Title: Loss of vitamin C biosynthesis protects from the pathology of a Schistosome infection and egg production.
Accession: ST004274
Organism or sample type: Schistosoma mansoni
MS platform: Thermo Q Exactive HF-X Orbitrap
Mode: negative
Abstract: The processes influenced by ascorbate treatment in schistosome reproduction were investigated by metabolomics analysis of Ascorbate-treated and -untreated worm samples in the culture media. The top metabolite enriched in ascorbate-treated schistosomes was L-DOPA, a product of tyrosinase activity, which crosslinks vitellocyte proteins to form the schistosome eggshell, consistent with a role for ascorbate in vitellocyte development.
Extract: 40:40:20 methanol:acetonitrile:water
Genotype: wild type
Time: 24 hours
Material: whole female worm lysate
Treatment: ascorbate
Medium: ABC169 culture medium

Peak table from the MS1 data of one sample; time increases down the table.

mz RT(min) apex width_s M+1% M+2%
166.054 11.95 6.0e5 173 - -
165.059 11.99 3.6e5 15 - -
101.061 12.03 1.7e6 12 - -
227.101 12.03 6.4e5 28 13 -
156.991 12.07 1.5e6 6 - -
194.958 12.07 1.6e5 8 - -
132.923 12.07 1.3e5 47 - -
180.018 12.07 1.2e5 43 - -
221.067 12.07 8.9e4 32 - -
194.855 12.09 1.9e5 7 - -
165.015 12.09 1.7e5 10 - -
116.905 12.09 1.5e5 7 - -
145.100 12.09 1.1e5 13 - -
154.966 12.09 8.6e4 32 - -
94.994 12.11 1.5e5 7 - -
145.065 12.11 1.3e5 9 - -
329.031 12.11 1.1e5 13 - -
114.056 12.13 1.0e6 167 - -
99.926 12.13 2.1e5 8 - -
132.900 12.13 1.7e5 18 - -
116.930 12.13 1.3e5 6 - -
255.309 12.13 9.3e4 53 - -
101.061 12.15 2.0e6 30 - -
88.040 12.15 1.5e6 84 - -
313.186 12.15 6.4e5 17 16 -
196.905 12.15 3.0e5 22 - -
203.057 12.15 2.2e5 22 - -
270.889 12.15 1.5e5 29 - -
243.075 12.15 1.3e5 20 - -
245.024 12.15 1.0e5 13 - -
173.082 12.15 1.0e5 64 - -
179.056 12.17 1.4e6 61 - -
115.921 12.17 4.9e5 14 17 -
316.890 12.17 1.5e5 17 - -
185.091 12.17 1.5e5 9 - -
253.988 12.17 1.0e5 15 - -
136.892 12.18 1.1e6 20 - -
216.854 12.18 1.5e5 15 - -
88.042 12.18 1.1e5 29 - -
141.019 12.18 8.8e4 7 - -
192.911 12.20 1.3e6 26 - -
114.934 12.20 6.5e5 22 - -
135.895 12.20 4.1e5 20 - -
165.059 12.20 3.1e5 11 - -
309.171 12.20 1.3e5 17 - -
137.892 12.20 1.1e5 20 - -
225.419 12.20 1.1e5 25 - -
94.981 12.22 2.2e6 9 - -
117.929 12.22 1.5e6 26 8 -
273.883 12.22 6.1e5 29 11 -
176.895 12.22 1.7e5 23 - -
99.926 12.24 2.4e5 16 - -
274.880 12.24 2.4e5 21 - -
194.856 12.24 2.3e5 24 - -
116.905 12.24 1.8e5 18 - -
193.911 12.24 8.6e4 14 - -
194.908 12.26 6.2e5 30 - -
264.945 12.26 3.7e5 28 - -
145.101 12.26 1.5e5 18 - -
101.024 12.28 1.0e6 22 7 -
140.035 12.30 8.7e4 37 - -
255.225 12.30 8.4e4 9 - -
185.155 12.32 1.1e5 9 - -
116.926 12.34 1.1e5 20 - -
141.019 12.36 8.9e4 9 - -
255.309 12.38 1.1e5 43 - -
165.023 12.40 2.7e5 13 - -
159.030 12.40 8.4e4 33 - -
165.025 12.41 1.5e5 32 - -
121.005 12.41 1.1e5 53 - -
126.056 12.41 1.1e5 53 - -
101.025 12.43 8.5e5 5 - -
119.060 12.43 1.2e5 14 - -
77.040 12.43 8.8e4 24 - -
164.980 12.45 3.6e5 22 - -
341.192 12.45 2.0e5 16 - -
327.182 12.45 8.3e4 129 - -
112.937 12.47 1.4e5 10 - -
293.064 12.47 9.7e4 24 - -
255.157 12.47 9.1e4 23 - -
154.947 12.49 4.5e5 135 - -
237.125 12.49 8.9e4 61 - -
164.979 12.51 3.0e5 17 - -
173.099 12.53 8.3e4 8 - -
156.078 12.55 1.6e5 21 - -
271.082 12.55 1.5e5 24 - -
131.083 12.57 2.1e6 10 5 -
76.970 12.57 1.8e5 141 - -
199.098 12.57 9.6e4 18 - -
255.108 12.59 9.8e5 25 - -
165.059 12.59 4.0e5 24 - -
369.198 12.59 3.8e5 16 11 -
165.015 12.59 3.1e5 20 - -
178.060 12.59 1.5e5 20 - -
174.101 12.59 1.5e5 18 - -
195.086 12.59 1.3e5 23 - -
485.026 12.59 1.3e5 10 - -
337.111 12.59 9.6e4 22 - -
231.063 12.61 2.5e5 21 - -
277.090 12.63 9.8e4 31 - -
